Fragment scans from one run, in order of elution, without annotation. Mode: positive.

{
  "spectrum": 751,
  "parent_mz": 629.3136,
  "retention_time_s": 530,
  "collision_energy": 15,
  "mz_array": [104.0533,129.1023,330.0725,340.0401,404.0598,423.1991,455.1504,493.6959,522.5922,555.2495,567.5998,610.2791,624.2488,627.8055],
  "intensity_array": [55,36,100,41,35,78,35,39,41,35,35,60,35,43]
}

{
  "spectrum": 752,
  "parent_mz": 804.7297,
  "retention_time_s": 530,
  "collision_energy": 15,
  "mz_array": [642.4451,691.7623,728.6767,740.0934,769.8513,773.3603,780.2427,783.8900,786.4116,795.0443,796.6763,796.9261,801.0825,804.7298],
  "intensity_array": [63,65,64,73,60,71,100,67,79,72,72,65,69,91]
}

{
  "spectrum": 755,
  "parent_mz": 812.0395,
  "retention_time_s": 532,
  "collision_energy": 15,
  "mz_array": [680.1057,724.1128,759.3420,769.0340,776.3499,777.0540,779.6912,782.3783,790.3765,806.7275,807.3976,808.3926,809.1001,812.0430],
  "intensity_array": [27,27,39,35,29,24,24,39,34,56,25,35,36,100]
}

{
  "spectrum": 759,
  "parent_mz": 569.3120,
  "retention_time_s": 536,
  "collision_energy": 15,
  "mz_array": [569.3122],
  "intensity_array": [100]
}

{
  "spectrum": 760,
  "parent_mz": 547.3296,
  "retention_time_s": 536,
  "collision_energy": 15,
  "mz_array": [129.1021,133.0854,226.1192,237.1341,370.3601,373.2329,374.2363,375.0490,422.2444,502.2008,527.2595,534.9899,543.5910,547.3253],
  "intensity_array": [38,98,34,29,43,62,25,29,37,26,28,26,27,100]
}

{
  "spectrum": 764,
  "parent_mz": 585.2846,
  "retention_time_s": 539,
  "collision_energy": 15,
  "mz_array": [120.0819,155.0889,159.0744,166.0535,167.0812,283.1541,470.8564,492.1536,545.2874,550.1896,562.2358,564.8660,568.1754,585.2862],
  "intensity_array": [14,14,14,23,13,14,14,14,15,15,13,13,17,100]
}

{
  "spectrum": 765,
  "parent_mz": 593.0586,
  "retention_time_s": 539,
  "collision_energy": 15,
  "mz_array": [136.0730,189.1016,219.1104,234.0880,408.2336,481.1458,516.2902,523.2524,536.2213,550.3035,559.2413,571.2477,572.2543,586.7949],
  "intensity_array": [66,66,72,93,100,80,76,66,86,78,85,86,69,94]
}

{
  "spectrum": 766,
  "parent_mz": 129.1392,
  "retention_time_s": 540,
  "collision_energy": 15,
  "mz_array": [103.0558,105.0601,112.1124,114.0385,118.0564,127.0603],
  "intensity_array": [100,75,37,43,29,40]
}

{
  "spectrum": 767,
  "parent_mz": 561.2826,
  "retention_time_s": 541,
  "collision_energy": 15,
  "mz_array": [273.1034,374.1798,387.2118,455.9213,463.2287,516.2817,529.6214,533.7522,545.2676,547.3239,552.7656,553.2704,561.2747,561.2907],
  "intensity_array": [42,29,31,38,34,27,30,27,32,28,36,89,43,100]
}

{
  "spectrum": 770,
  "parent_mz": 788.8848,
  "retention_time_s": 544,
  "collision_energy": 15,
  "mz_array": [129.1031,185.0927,418.1291,467.1867,504.7361,549.7638,606.2766,622.3320,700.3758,741.8044,755.2794,776.9885,781.1150,788.8828],
  "intensity_array": [26,20,18,18,20,21,27,20,21,18,20,20,20,100]
}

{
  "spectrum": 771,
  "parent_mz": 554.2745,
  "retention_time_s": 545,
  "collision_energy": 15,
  "mz_array": [129.1017,136.0771,221.1010,227.1028,250.0447,255.9961,345.0907,377.6719,389.0027,432.7023,467.2430,491.5362,514.5896,548.6090],
  "intensity_array": [89,60,81,54,53,66,60,52,63,60,56,100,87,58]
}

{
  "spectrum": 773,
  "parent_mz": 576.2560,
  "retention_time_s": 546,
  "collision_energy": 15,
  "mz_array": [110.0689,110.0735,129.1027,386.1484,433.1846,473.4968,497.1342,522.0399,526.5025,536.1862,542.2131,567.2648,572.2999,576.2559],
  "intensity_array": [26,23,20,20,20,23,23,20,21,23,20,28,21,100]
}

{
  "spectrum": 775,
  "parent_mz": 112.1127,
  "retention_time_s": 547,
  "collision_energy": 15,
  "mz_array": [102.2497,103.8360,104.5745,106.4647,108.1105,109.9105,112.1119],
  "intensity_array": [55,50,40,93,61,100,55]
}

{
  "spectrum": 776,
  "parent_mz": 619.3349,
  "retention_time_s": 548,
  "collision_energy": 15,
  "mz_array": [126.0595,136.0756,141.1025,162.0866,169.0988,250.0446,253.0928,271.1051,301.1496,320.6859,444.1332,463.2544,473.2533,564.2816],
  "intensity_array": [17,100,21,17,21,19,18,20,19,19,19,17,18,17]
}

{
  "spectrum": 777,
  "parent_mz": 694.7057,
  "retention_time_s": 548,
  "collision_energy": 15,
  "mz_array": [110.0707,129.1017,155.0829,243.0974,435.1884,537.9709,613.5107,652.6149,658.3500,666.6173,674.3328,683.3209,685.3742,694.7145],
  "intensity_array": [25,23,19,22,24,18,26,19,29,25,20,23,22,100]
}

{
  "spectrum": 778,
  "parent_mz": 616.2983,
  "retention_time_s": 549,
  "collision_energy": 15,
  "mz_array": [119.0481,129.1024,136.0754,174.0594,177.0545,195.0740,439.1329,444.1335,473.2539,536.7416,549.2922,585.2441,587.6492,616.2941],
  "intensity_array": [36,39,65,40,31,34,29,26,28,35,31,26,29,100]
}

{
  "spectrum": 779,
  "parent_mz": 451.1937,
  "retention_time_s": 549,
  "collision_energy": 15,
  "mz_array": [120.0818,121.0670,193.1405,201.1279,207.1181,225.1739,230.1026,250.0459,289.1385,290.1401,348.9525,358.6713,386.0104,451.1970],
  "intensity_array": [38,29,21,24,23,22,23,36,37,22,22,20,21,100]
}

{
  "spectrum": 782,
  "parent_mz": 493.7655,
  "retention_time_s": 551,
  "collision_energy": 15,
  "mz_array": [120.0806,129.1030,136.0755,138.0660,155.1166,167.0839,168.0658,250.1176,268.1572,326.0997,424.9241,449.1483,450.1477,489.5822],
  "intensity_array": [50,46,61,51,91,46,46,46,51,44,74,100,48,44]
}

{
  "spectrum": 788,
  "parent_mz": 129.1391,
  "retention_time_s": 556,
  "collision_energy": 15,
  "mz_array": [112.1118,115.0565,117.1600,126.0510],
  "intensity_array": [100,73,68,94]
}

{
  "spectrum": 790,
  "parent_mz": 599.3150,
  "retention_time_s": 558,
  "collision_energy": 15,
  "mz_array": [102.0552,121.0690,173.1326,417.7271,487.2639,495.2924,496.2924,535.2740,538.3443,556.2864,557.2680,563.2823,585.9759,599.3215],
  "intensity_array": [64,56,61,68,100,65,81,58,58,58,59,62,81,95]
}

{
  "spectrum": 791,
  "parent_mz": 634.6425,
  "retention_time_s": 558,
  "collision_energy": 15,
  "mz_array": [110.0714,129.1037,136.0747,186.1846,285.0699,433.1702,489.6544,494.1843,523.2098,532.2395,550.2913,586.8902,597.0839,621.3347],
  "intensity_array": [37,100,71,35,29,28,27,28,26,48,26,26,28,31]
}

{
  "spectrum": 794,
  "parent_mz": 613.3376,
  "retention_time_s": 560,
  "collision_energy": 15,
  "mz_array": [613.3378],
  "intensity_array": [100]
}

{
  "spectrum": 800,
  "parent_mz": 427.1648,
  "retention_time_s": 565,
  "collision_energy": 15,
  "mz_array": [120.0815,137.1380,191.0708,205.0906,231.1056,235.1003,249.1150,249.1210,250.1188,251.1292,252.1472,253.1747,309.0048,427.1642],
  "intensity_array": [7,13,10,9,37,8,100,32,18,8,7,33,10,12]
}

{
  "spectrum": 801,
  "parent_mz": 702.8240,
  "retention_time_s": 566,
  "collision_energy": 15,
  "mz_array": [102.0562,174.0583,418.2454,433.1746,482.5893,549.2744,580.2661,594.2990,645.9655,650.7565,652.3495,658.8071,658.8399,659.9346],
  "intensity_array": [76,90,52,77,64,56,77,53,53,57,54,55,100,54]
}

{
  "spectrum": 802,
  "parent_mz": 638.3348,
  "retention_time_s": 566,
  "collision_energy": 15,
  "mz_array": [110.0728,129.1049,136.0727,136.0777,143.1178,400.2193,558.2070,572.2513,594.3104,594.8140,595.3149,616.3322,632.8254,638.3367],
  "intensity_array": [18,13,11,11,13,10,12,14,100,47,17,14,9,22]
}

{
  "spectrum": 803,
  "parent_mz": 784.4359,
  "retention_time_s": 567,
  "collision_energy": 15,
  "mz_array": [129.1021,186.0326,187.0357,285.0946,285.1036,398.1874,439.0986,455.2047,633.2637,639.3203,648.3165,750.5785,784.4307,784.4451],
  "intensity_array": [16,100,11,9,11,10,13,46,9,12,9,9,17,11]
}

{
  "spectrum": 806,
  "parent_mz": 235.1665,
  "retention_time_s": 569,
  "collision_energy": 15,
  "mz_array": [117.0580,128.0367,130.0623,131.0244,132.9065,133.9090,148.0771,159.0749,159.0935,167.9211,179.0853,185.0373,190.1260,221.0935],
  "intensity_array": [71,60,64,57,56,85,52,54,83,69,69,100,59,57]
}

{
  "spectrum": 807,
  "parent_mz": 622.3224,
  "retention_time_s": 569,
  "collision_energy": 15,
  "mz_array": [129.1050,184.1700,192.1134,240.1308,347.1058,442.2255,522.2425,525.2633,584.2489,585.3099,598.8096,608.9937,616.3171,622.3196],
  "intensity_array": [50,55,25,39,59,24,26,28,26,27,33,27,27,100]
}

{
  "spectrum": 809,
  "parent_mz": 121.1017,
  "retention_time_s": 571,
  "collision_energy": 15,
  "mz_array": [121.1001],
  "intensity_array": [100]
}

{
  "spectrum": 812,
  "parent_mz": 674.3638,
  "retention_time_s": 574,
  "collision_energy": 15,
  "mz_array": [197.1319,370.2717,371.2815,495.2887,496.2934,536.3057,537.3039,554.3240,594.3069,638.4910,639.3385,657.3428,658.3342,674.3658],
  "intensity_array": [5,23,6,48,12,6,8,7,4,5,5,5,5,100]
}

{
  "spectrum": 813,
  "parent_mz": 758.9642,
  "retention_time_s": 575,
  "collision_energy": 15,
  "mz_array": [129.1021,133.0606,143.1182,185.0923,227.0620,256.1667,284.1598,285.1627,316.1142,383.2262,383.2341,384.2292,496.3095,750.6852],
  "intensity_array": [26,20,17,49,15,42,100,32,31,56,19,29,40,17]
}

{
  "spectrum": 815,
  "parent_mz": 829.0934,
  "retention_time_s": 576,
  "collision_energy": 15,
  "mz_array": [129.1023,169.0982,656.3049,700.8237,733.3408,735.9073,759.3848,763.7849,768.6517,771.6109,785.6066,787.6086,797.5525,829.0886],
  "intensity_array": [99,47,58,54,70,45,100,45,62,49,44,49,50,67]
}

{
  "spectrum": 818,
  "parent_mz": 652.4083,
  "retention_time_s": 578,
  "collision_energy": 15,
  "mz_array": [117.0911,131.0720,133.0863,175.0982,177.1120,221.1362,353.2204,528.2979,529.3023,635.3832,636.3858,637.3882,652.4084],
  "intensity_array": [4,11,63,5,21,4,5,9,6,100,34,11,60]
}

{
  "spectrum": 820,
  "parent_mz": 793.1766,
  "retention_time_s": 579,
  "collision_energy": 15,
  "mz_array": [129.1027,199.0728,227.0654,245.0757,316.1160,705.8007,746.6363,755.3589,771.3884,777.3784,787.3553,789.1910,790.3738,791.3572],
  "intensity_array": [100,42,97,89,93,42,35,57,40,44,43,55,58,40]
}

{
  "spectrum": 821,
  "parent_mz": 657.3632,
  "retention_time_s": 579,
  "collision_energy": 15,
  "mz_array": [120.0817,657.3640],
  "intensity_array": [1,100]
}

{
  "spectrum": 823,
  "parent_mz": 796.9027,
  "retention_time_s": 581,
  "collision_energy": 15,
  "mz_array": [110.0724,129.1017,141.1035,505.2719,619.0530,629.7700,673.3587,693.1526,777.8332,778.8878,787.6310,792.3993,796.8928,796.9114],
  "intensity_array": [22,29,23,16,19,15,30,21,14,14,19,15,100,78]
}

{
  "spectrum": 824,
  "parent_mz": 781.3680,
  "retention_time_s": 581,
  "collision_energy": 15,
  "mz_array": [195.1160,255.1389,639.3350,713.3162,743.7576,747.5613,760.8533,761.8521,770.3780,771.3876,778.8918,779.3909,779.4124,781.3752],
  "intensity_array": [11,14,10,11,11,10,11,10,16,11,56,88,11,100]
}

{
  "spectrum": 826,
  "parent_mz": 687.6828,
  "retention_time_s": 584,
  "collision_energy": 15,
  "mz_array": [110.0730,120.0819,136.0745,145.0604,169.1006,191.1194,249.0927,508.7853,517.2716,556.2557,587.3029,598.2798,647.3328,667.3040],
  "intensity_array": [94,100,39,39,54,41,33,44,41,32,42,46,45,32]
}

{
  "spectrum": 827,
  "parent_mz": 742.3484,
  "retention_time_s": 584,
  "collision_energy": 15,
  "mz_array": [116.0709,129.1027,227.0723,384.1713,441.2151,465.2179,466.2707,598.2858,636.8436,652.7650,707.0099,709.3236,718.0129,738.1022],
  "intensity_array": [58,54,67,56,57,68,59,68,89,100,57,62,93,53]
}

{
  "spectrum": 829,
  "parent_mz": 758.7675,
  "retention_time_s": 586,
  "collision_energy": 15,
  "mz_array": [102.0554,110.0710,112.0391,126.0562,129.1034,133.0603,143.1186,144.0663,169.0962,187.0740,227.0661,240.1346,288.1191,316.1149],
  "intensity_array": [51,47,49,50,98,52,46,56,60,53,100,50,72,68]
}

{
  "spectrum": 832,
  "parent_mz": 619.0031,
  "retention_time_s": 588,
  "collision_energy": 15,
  "mz_array": [110.0720,120.0826,129.1035,136.0759,195.1103,298.2013,461.2524,478.2566,479.2683,496.2678,603.2675,603.2785,614.5367,619.0035],
  "intensity_array": [45,28,37,39,20,24,20,74,32,33,19,27,29,100]
}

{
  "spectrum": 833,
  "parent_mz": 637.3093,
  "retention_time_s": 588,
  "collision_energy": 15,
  "mz_array": [110.0738,120.0816,129.1042,167.0805,171.0746,209.0952,213.0919,553.2879,607.3104,611.2900,628.6813,631.6306,637.3053,637.3184],
  "intensity_array": [35,36,44,25,23,18,30,21,24,19,20,21,100,50]
}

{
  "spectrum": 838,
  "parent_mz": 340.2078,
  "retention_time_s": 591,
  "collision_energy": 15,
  "mz_array": [103.0410,110.0728,123.1437,129.0672,136.1181,161.0969,170.0633,170.1118,196.1012,210.1015,242.0803,251.1786,270.0732,334.6794],
  "intensity_array": [52,100,55,61,52,61,73,86,54,96,90,54,87,93]
}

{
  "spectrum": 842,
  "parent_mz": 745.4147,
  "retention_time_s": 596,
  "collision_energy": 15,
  "mz_array": [129.1021,745.4160],
  "intensity_array": [1,100]
}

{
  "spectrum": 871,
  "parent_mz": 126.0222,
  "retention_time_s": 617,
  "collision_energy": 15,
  "mz_array": [100.0344,100.0895,101.0444,102.0449,102.0485,102.8907,102.9182,105.9692,109.1187,112.0302,116.0783,119.0670,120.8933,123.9754],
  "intensity_array": [48,67,35,94,100,48,65,71,53,37,36,55,51,34]
}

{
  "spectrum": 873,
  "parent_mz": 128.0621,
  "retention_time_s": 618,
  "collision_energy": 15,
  "mz_array": [101.0396,102.0469,103.0469,104.9146,115.0555,122.0180,125.0376,126.0471,128.0621],
  "intensity_array": [2,18,1,1,6,1,1,8,100]
}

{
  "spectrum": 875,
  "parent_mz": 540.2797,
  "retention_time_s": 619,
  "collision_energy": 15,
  "mz_array": [148.0042,149.0065,149.9997,396.2563,413.2608,414.2686,485.2485,486.2448,503.2608,504.2502,504.2630,521.2686,522.2686,540.2791],
  "intensity_array": [100,19,41,12,9,22,25,13,75,27,41,29,25,12]
}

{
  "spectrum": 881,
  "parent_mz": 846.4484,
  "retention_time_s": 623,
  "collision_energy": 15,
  "mz_array": [120.0802,212.1036,325.1872,549.8127,603.2394,611.8929,701.9608,716.3226,734.9565,759.6492,772.9403,782.2098,812.8165,819.4406],
  "intensity_array": [80,92,49,42,50,44,43,45,47,46,44,52,40,100]
}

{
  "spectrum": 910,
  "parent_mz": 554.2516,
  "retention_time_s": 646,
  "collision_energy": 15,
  "mz_array": [163.9774,411.2284,429.2398,430.2392,500.2062,500.2177,501.2069,501.2185,518.2256,519.2354,536.2313,536.2460,537.2386,554.2462],
  "intensity_array": [8,20,42,10,21,59,7,19,40,12,47,16,16,100]
}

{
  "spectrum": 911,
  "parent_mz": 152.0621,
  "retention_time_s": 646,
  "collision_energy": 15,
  "mz_array": [101.0412,102.0488,115.0558,125.0403,126.0470,127.0550,128.0599,128.0639,129.0694,139.0565,141.0713,145.0661,150.0462,152.0620],
  "intensity_array": [1,1,6,1,8,11,3,4,2,2,5,1,9,100]
}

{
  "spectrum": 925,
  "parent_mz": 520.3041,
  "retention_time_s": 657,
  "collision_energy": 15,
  "mz_array": [148.0042,289.1768,357.2384,395.2566,456.3064,457.3099,484.2469,502.2574,520.3045],
  "intensity_array": [12,7,6,2,54,15,2,7,100]
}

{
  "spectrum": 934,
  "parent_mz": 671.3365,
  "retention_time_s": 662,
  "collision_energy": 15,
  "mz_array": [138.0542,333.2424,494.3432,495.2643,495.3058,495.3449,495.3539,496.3087,497.3188,611.3123,653.3254,654.3311,655.3396,671.3373],
  "intensity_array": [2,2,4,2,30,2,2,11,8,2,10,3,2,100]
}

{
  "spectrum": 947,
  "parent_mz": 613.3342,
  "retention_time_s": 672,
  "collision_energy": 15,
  "mz_array": [105.0710,107.0852,121.1006,131.0866,145.1004,157.1018,159.1178,171.1177,173.1318,185.1332,187.1496,201.1659,312.1660,613.3326],
  "intensity_array": [92,56,53,55,71,90,71,57,70,68,100,58,63,89]
}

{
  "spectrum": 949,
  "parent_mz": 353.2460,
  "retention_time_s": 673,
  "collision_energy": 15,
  "mz_array": [105.0703,128.0624,143.0857,145.1015,155.0858,157.1014,159.1170,169.1013,171.1166,181.1014,183.1167,197.1321,235.1478,353.2461],
  "intensity_array": [43,48,99,57,86,77,49,100,43,55,71,50,70,61]
}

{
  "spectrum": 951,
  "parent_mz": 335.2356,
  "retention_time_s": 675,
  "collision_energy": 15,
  "mz_array": [143.0860,155.0857,157.1018,169.1010,179.0858,181.1016,183.1173,193.1011,209.1325,223.1479,227.1430,235.1481,317.2264,335.2357],
  "intensity_array": [37,36,34,42,34,37,40,30,100,33,35,34,41,76]
}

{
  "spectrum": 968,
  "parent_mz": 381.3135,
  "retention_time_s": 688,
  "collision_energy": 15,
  "mz_array": [105.0705,119.0858,131.0857,133.1013,143.0854,145.1010,157.1015,159.1166,171.1178,183.1171,213.1644,239.1801,363.3031,381.3137],
  "intensity_array": [56,43,32,33,45,81,40,54,40,30,36,30,28,100]
}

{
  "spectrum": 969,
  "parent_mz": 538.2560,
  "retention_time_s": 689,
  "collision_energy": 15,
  "mz_array": [148.0038,184.0734,395.2543,413.2437,413.2576,413.2698,484.2477,502.2292,502.2581,503.2305,503.2582,520.2424,521.2444,538.2509],
  "intensity_array": [29,8,16,10,17,9,25,100,12,29,9,50,13,57]
}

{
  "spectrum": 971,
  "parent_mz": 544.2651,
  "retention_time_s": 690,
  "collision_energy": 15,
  "mz_array": [502.2292,526.2557,544.2651],
  "intensity_array": [1,1,100]
}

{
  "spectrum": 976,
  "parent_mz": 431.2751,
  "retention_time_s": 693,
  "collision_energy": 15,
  "mz_array": [431.2750,431.3616],
  "intensity_array": [100,1]
}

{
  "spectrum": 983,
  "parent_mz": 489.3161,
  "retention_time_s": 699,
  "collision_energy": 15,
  "mz_array": [105.0700,119.0858,131.0851,135.1176,143.0877,145.0992,155.0861,159.1172,161.1329,171.1143,174.1373,197.1328,253.1924,489.3153],
  "intensity_array": [35,46,41,25,25,24,28,38,23,39,26,23,28,100]
}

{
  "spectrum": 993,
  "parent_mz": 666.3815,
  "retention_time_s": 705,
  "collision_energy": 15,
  "mz_array": [119.0858,187.1500,213.1660,409.3120,427.3210,437.3034,455.3134,465.1251,473.3207,493.2916,494.2963,649.3530,651.3101,666.3887],
  "intensity_array": [8,7,8,12,25,8,7,70,11,100,7,14,28,7]
}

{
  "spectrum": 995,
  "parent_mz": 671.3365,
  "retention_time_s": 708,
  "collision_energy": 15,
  "mz_array": [396.7063,477.2928,479.3463,495.2957,495.3069,495.3434,496.3082,497.3171,497.3303,498.3272,499.3284,499.3385,591.3248,671.3308],
  "intensity_array": [2,2,7,7,39,6,13,21,7,6,3,3,2,100]
}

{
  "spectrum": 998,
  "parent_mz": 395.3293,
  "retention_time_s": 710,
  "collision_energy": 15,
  "mz_array": [105.0705,119.0860,131.0857,143.0857,145.1016,157.1014,159.1172,171.1174,185.1321,213.1634,239.1794,253.1945,377.3192,395.3294],
  "intensity_array": [32,29,25,34,58,34,46,33,25,27,32,39,36,100]
}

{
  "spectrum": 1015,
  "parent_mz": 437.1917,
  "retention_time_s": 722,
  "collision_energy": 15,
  "mz_array": [303.1209,437.1921],
  "intensity_array": [1,100]
}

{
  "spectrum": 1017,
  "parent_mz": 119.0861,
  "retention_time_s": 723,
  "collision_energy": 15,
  "mz_array": [112.1249,115.0544,119.0836],
  "intensity_array": [68,86,100]
}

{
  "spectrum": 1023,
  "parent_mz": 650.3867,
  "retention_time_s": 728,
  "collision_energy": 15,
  "mz_array": [147.1178,161.1339,179.1422,184.0735,187.1481,189.1641,421.3081,439.3175,477.2990,518.3170,607.3974,634.4039,635.3153,650.3911],
  "intensity_array": [18,36,18,100,24,20,19,21,39,21,24,22,28,19]
}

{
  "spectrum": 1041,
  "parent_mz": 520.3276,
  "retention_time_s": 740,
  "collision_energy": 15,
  "mz_array": [104.1069,125.0002,147.1170,148.0019,148.0080,166.0637,184.0728,185.0741,185.0785,186.0776,395.2507,484.2457,486.2683,520.3243],
  "intensity_array": [23,22,5,13,7,7,100,9,11,7,10,13,11,9]
}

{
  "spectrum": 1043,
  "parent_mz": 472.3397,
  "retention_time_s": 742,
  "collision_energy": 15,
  "mz_array": [195.0023,311.2569,413.2003,413.2095,431.2147,432.2184],
  "intensity_array": [5,43,11,9,100,16]
}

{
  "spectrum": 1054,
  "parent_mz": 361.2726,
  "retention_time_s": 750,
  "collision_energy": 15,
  "mz_array": [105.0693,105.0732,129.0534,157.1005,169.1012,171.1153,182.1047,184.0726,193.1008,199.1469,231.1480,267.1774,309.2607,317.2928],
  "intensity_array": [48,40,44,69,93,100,43,73,39,60,65,39,42,45]
}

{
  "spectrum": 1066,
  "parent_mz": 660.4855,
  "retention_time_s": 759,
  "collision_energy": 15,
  "mz_array": [133.0868,177.1122,184.0735,221.1371,265.1679,437.2008,485.3550,503.3041,643.4581,643.4700,644.4489,644.4633,645.4735,660.4878],
  "intensity_array": [43,20,16,9,7,16,7,10,34,23,7,22,6,100]
}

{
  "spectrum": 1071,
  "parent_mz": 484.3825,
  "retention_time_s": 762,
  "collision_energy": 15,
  "mz_array": [107.0840,131.0847,133.0844,157.1019,161.1287,171.1197,177.1131,184.0736,187.1472,327.1936,442.3314,467.3519,467.3632,484.3872],
  "intensity_array": [25,25,29,35,27,36,34,54,27,62,34,100,29,29]
}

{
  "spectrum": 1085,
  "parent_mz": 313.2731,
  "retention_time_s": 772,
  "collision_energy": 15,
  "mz_array": [109.1032,117.0677,170.0977,172.9141,181.9219,181.9292,196.1247,211.9432,223.9632,225.1499,241.0036,242.0861,252.9623,286.1116],
  "intensity_array": [25,38,33,27,58,25,27,49,26,100,63,41,37,26]
}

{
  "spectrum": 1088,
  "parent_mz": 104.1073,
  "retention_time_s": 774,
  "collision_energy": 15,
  "mz_array": [103.0536],
  "intensity_array": [100]
}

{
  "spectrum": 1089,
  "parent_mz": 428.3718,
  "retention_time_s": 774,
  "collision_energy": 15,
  "mz_array": [144.1029,173.1333,311.2930,312.2982,369.2979,370.3034,428.3722],
  "intensity_array": [11,1,34,4,11,2,100]
}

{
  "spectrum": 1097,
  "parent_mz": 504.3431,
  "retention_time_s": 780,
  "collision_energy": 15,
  "mz_array": [106.9906,125.0005,137.0017,163.0158,166.0630,181.0282,184.0733,265.2483,281.0492,309.2784,326.9647,445.2698,446.2687,504.3427],
  "intensity_array": [2,11,1,16,4,1,3,1,1,2,1,15,3,100]
}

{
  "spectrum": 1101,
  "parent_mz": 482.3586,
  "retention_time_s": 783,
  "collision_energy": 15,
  "mz_array": [104.1075,105.1109,125.0003,166.0631,184.0734,185.0764,482.3588],
  "intensity_array": [100,5,36,15,66,4,64]
}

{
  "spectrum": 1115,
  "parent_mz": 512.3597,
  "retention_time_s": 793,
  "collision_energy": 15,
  "mz_array": [104.1075,105.1105,125.0001,184.0731,185.0772,186.0788,493.3450,494.3478,512.3589],
  "intensity_array": [25,9,20,100,35,8,9,7,11]
}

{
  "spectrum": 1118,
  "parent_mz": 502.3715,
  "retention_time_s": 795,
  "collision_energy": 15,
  "mz_array": [121.0648,147.0657,149.0458,221.0845,248.9867,265.0207,281.0507,282.0510,283.0472,291.2297,326.9643,327.9647,341.0174,415.0399],
  "intensity_array": [16,47,18,11,11,25,100,28,10,9,43,10,9,6]
}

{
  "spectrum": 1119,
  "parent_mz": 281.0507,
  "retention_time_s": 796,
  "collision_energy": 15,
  "mz_array": [178.9652,191.0006,192.9805,203.0010,205.0159,207.0306,222.9366,248.9888,249.9910,250.9667,265.0205,266.0206,266.9962,281.0515],
  "intensity_array": [28,23,14,21,31,11,16,100,11,37,57,11,22,39]
}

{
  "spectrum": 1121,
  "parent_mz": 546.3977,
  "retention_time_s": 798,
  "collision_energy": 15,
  "mz_array": [104.1077,125.0010,146.9824,184.0735,203.1807,287.2344,341.3044,342.3081,487.2621,487.2770,488.2733,488.2849,530.3549,531.3627],
  "intensity_array": [27,20,17,100,6,9,45,14,8,54,6,10,8,7]
}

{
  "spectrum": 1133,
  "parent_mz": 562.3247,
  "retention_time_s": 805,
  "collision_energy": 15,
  "mz_array": [104.1076,162.9546,184.0738,193.0173,209.0094,341.3035,342.3076,503.2509,504.2543,505.2453,505.2563,507.2431,562.3249],
  "intensity_array": [24,8,6,35,6,16,4,100,26,5,8,4,71]
}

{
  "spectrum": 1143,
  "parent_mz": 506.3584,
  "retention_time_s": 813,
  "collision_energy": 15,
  "mz_array": [106.9887,125.0004,137.0003,163.0161,166.0625,184.0737,311.2938,336.3234,367.3188,368.3238,447.2856,448.2823,448.2926,506.3578],
  "intensity_array": [1,12,2,18,4,3,3,3,13,4,13,2,3,100]
}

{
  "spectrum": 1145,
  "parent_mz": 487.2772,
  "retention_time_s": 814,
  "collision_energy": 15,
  "mz_array": [109.1043,146.9811,176.9923,192.9770,193.0158,194.0196,194.9613,241.2001,341.3035,342.2992,342.3131,384.9443,443.2563,487.2766],
  "intensity_array": [2,7,1,3,2,1,3,1,21,1,2,1,2,100]
}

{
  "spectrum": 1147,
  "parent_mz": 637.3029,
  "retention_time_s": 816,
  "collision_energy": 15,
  "mz_array": [147.1173,239.0465,337.0226,338.0255,393.0848,469.1154,525.1779,526.1809,581.2404,582.2433,583.2465,637.3023],
  "intensity_array": [6,4,44,5,19,13,49,13,100,30,5,33]
}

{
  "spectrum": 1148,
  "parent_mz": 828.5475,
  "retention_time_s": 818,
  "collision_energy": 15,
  "mz_array": [146.9819,184.0732,623.5010,624.5043,645.4828,646.4858,647.4879,769.4741,770.4770,771.4802,828.5477],
  "intensity_array": [7,27,9,5,86,42,8,49,26,6,100]
}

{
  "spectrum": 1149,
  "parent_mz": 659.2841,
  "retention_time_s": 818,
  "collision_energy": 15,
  "mz_array": [124.9991,136.0630,184.0738,485.3564,659.2849],
  "intensity_array": [10,10,100,4,9]
}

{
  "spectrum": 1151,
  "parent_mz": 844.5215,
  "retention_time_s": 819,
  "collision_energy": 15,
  "mz_array": [184.0741,661.4462,661.4603,785.4483,786.4509,787.4510,844.5220],
  "intensity_array": [6,3,10,73,36,12,100]
}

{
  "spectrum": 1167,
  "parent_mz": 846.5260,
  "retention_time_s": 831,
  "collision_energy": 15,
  "mz_array": [184.0737,624.5029,662.4569,662.4775,663.4564,663.4877,785.4456,786.4528,787.4531,788.4339,788.4539,789.4672,844.5222,846.5272],
  "intensity_array": [17,4,5,5,4,8,12,77,68,3,16,4,10,100]
}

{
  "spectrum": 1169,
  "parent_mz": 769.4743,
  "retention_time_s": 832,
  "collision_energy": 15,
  "mz_array": [124.9998,146.9829,184.0739,185.0770,623.5064,624.5013,645.4827,646.4867,647.4774,647.4927,769.4733],
  "intensity_array": [7,6,77,7,10,5,100,52,4,8,65]
}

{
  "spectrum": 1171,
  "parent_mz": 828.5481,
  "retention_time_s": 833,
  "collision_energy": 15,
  "mz_array": [146.9823,184.0735,623.5011,624.5042,645.4831,646.4861,647.4909,769.4741,770.4774,771.4822,828.5480],
  "intensity_array": [8,20,11,5,100,48,10,52,27,6,99]
}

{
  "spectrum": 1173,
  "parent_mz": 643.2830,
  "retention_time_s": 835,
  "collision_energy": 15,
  "mz_array": [176.9924,203.0539,265.0081,283.0180,361.2739,401.2653,463.2208,464.2168,464.2294,481.2318,482.2340,600.4752,625.2722,643.2824],
  "intensity_array": [5,3,11,36,4,7,49,6,6,10,3,3,4,100]
}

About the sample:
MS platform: Waters SYNAPT G2-S
